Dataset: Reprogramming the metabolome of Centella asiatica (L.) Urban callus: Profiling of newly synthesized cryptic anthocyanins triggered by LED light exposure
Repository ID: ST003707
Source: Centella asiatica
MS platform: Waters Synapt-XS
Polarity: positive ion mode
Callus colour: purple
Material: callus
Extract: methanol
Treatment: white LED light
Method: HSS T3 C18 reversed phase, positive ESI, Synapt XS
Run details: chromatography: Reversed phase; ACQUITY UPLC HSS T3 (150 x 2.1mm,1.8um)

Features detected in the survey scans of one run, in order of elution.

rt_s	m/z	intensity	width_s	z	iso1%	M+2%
951	327.226	2.0e2	2	-	-	-
951	1084.749	3.0e2	3	1	61	23
951	283.202	2.5e2	2	-	-	-
952	1040.723	4.5e2	2	1	72	21
952	1128.785	2.1e2	3	-	-	-
952	451.405	4.5e2	5	-	-	-
952	342.332	3.3e2	2	-	-	-
952	1040.743	4.8e2	2	1	51	20
952	199.198	5.1e2	12	-	-	-
952	1041.733	2.8e2	3	1	34	-
952	244.143	2.0e2	3	-	-	-
953	996.707	6.9e2	2	1	79	23
953	711.562	4.4e2	3	-	-	-
953	337.306	2.6e2	7	-	-	-
953	979.663	2.0e2	3	1	41	-
953	996.695	7.0e2	3	1	78	31
953	199.195	5.0e2	3	-	-	-
953	355.317	2.2e2	3	-	-	-
954	953.679	5.4e2	3	-	-	-
954	953.703	3.7e2	2	-	-	-
954	268.294	2.2e2	10	-	-	-
954	388.382	2.5e2	1	-	-	-
954	935.645	2.5e2	3	1	58	27
954	644.554	2.0e2	3	-	-	-
954	283.288	4.8e2	12	-	-	-
954	891.602	4.1e2	3	1	39	-
954	388.371	2.3e2	3	-	-	-
954	935.630	2.3e2	3	-	-	-
954	174.144	5.7e2	18	-	-	-
954	891.633	2.5e2	2	1	50	-
954	848.587	2.0e2	3	-	-	-
955	275.282	6.5e2	3	-	-	-
955	688.577	2.7e2	3	-	-	-
955	601.555	2.6e2	2	-	-	-
955	865.596	4.9e2	1	1	39	-
955	688.556	2.5e2	5	-	-	-
955	728.581	2.4e2	8	-	-	-
955	704.583	4.2e2	10	-	-	-
955	711.574	3.8e2	2	-	-	-
955	847.568	3.0e2	2	-	-	-
955	847.597	2.6e2	2	-	-	-
955	297.268	2.4e2	7	-	-	-
955	279.256	4.7e2	2	-	-	-
955	821.569	4.4e2	3	-	-	-
955	281.271	2.8e2	3	-	-	-
955	280.286	2.5e2	3	-	-	-
955	341.293	2.4e2	2	-	-	-
955	573.538	2.3e2	3	1	40	-
955	231.141	2.2e2	2	-	-	-
956	601.575	2.7e2	3	-	-	-
956	803.554	2.6e2	2	1	59	-
956	600.564	5.8e2	5	-	-	-
956	336.340	3.2e2	4	-	-	-
956	476.435	2.7e2	2	-	-	-
956	520.469	2.4e2	2	-	-	-
956	407.370	6.4e2	2	1	29	-
956	577.570	4.8e2	3	-	-	-
956	451.404	4.8e2	2	-	-	-
956	432.407	4.0e2	3	-	-	-
956	803.542	3.0e2	3	-	-	-
956	364.351	2.5e2	3	-	-	-
956	705.578	2.0e2	2	-	-	-
956	557.484	2.0e2	1	-	-	-
956	495.427	2.3e2	3	-	-	-
956	408.383	2.3e2	2	-	-	-
957	776.549	5.0e2	4	-	-	-
957	158.168	4.0e2	20	-	-	-
957	425.399	2.2e2	3	-	-	-
957	451.409	4.3e2	1	-	-	-
957	759.516	2.7e2	2	-	-	-
957	688.568	2.5e2	2	1	37	-
957	733.515	2.2e2	3	-	-	-
957	777.544	2.8e2	3	1	37	-
957	711.564	4.1e2	3	-	-	-
957	732.517	3.2e2	3	1	56	29
958	231.146	2.2e2	7	-	-	-
958	688.477	2.0e2	4	1	65	-
958	601.569	3.0e2	3	1	40	-
958	363.203	2.7e2	3	-	-	-
958	688.488	2.2e2	3	-	-	-
958	252.067	2.0e2	1	-	-	-
959	363.209	2.2e2	2	-	-	-
959	712.561	2.3e2	11	-	-	-
959	644.448	2.2e2	3	1	51	-
959	687.562	2.8e2	4	-	-	-
959	711.578	2.4e2	2	-	-	-
959	711.551	3.2e2	3	-	-	-
959	704.593	2.6e2	4	-	-	-
959	340.353	2.1e2	2	-	-	-
960	256.285	2.1e2	3	-	-	-
960	158.110	3.5e2	9	-	-	-
960	207.143	4.5e2	16	-	-	-
960	281.274	3.7e2	5	-	-	-
960	200.180	2.6e2	1	-	-	-
961	187.144	7.1e2	21	-	-	-
961	200.188	2.0e2	2	-	-	-
961	170.112	6.2e2	13	-	-	-
961	198.170	2.9e2	2	-	-	-
962	171.165	7.0e2	28	-	-	-
962	195.141	2.3e2	5	-	-	-
